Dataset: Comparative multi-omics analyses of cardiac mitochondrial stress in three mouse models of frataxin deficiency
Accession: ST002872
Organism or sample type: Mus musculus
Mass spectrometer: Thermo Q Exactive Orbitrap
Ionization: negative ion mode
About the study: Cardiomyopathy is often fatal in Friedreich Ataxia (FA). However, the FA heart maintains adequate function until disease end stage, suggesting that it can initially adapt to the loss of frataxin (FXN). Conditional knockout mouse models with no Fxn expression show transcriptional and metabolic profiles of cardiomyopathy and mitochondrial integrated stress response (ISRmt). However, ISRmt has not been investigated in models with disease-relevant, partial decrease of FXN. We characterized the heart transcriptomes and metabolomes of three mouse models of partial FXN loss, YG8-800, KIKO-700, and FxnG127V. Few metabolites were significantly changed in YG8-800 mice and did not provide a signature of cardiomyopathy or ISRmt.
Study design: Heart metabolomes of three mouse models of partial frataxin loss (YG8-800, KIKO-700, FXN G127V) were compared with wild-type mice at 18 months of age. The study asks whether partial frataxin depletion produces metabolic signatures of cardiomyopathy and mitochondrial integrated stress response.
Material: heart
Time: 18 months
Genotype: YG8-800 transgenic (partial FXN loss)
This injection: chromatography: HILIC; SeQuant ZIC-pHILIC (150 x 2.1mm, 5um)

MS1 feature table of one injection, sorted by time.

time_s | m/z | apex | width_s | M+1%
856 | 275.089 | 4.6e4 | 12 | -
857 | 252.924 | 1.0e5 | 20 | -
857 | 366.937 | 8.9e4 | 21 | -
857 | 236.988 | 4.4e4 | 35 | -
857 | 139.007 | 3.7e4 | 17 | -
857 | 73.899 | 2.6e4 | 8 | -
857 | 230.997 | 2.4e4 | 13 | -
858 | 687.050 | 2.3e5 | 13 | 23
858 | 274.872 | 1.1e5 | 28 | -
858 | 246.062 | 9.7e4 | 10 | -
858 | 314.880 | 6.8e4 | 17 | -
858 | 785.027 | 5.7e4 | 14 | -
858 | 326.981 | 4.7e4 | 9 | -
858 | 807.010 | 4.2e4 | 14 | -
858 | 763.045 | 4.0e4 | 12 | -
858 | 271.022 | 3.9e4 | 12 | -
858 | 330.902 | 3.7e4 | 13 | -
858 | 236.903 | 3.1e4 | 18 | -
858 | 312.891 | 2.6e4 | 22 | -
858 | 352.849 | 2.5e4 | 22 | -
858 | 314.966 | 2.3e4 | 22 | -
860 | 709.033 | 5.9e4 | 13 | -
860 | 234.914 | 4.9e4 | 21 | -
861 | 217.980 | 1.5e5 | 11 | -
861 | 136.007 | 1.2e5 | 11 | -
861 | 154.018 | 3.5e4 | 9 | -
861 | 408.891 | 3.3e4 | 29 | -
861 | 406.902 | 2.7e4 | 18 | -
861 | 353.005 | 2.6e4 | 11 | -
863 | 159.114 | 2.4e5 | 16 | 8
863 | 261.073 | 1.3e5 | 11 | -
863 | 260.976 | 9.2e4 | 33 | -
863 | 239.962 | 2.6e4 | 7 | -
863 | 196.903 | 2.3e4 | 34 | -
865 | 387.045 | 1.9e5 | 12 | -
865 | 475.061 | 1.0e5 | 12 | -
865 | 447.011 | 5.1e4 | 11 | -
865 | 204.015 | 3.4e4 | 18 | -
865 | 273.883 | 2.7e4 | 29 | -
865 | 579.143 | 2.7e4 | 5 | -
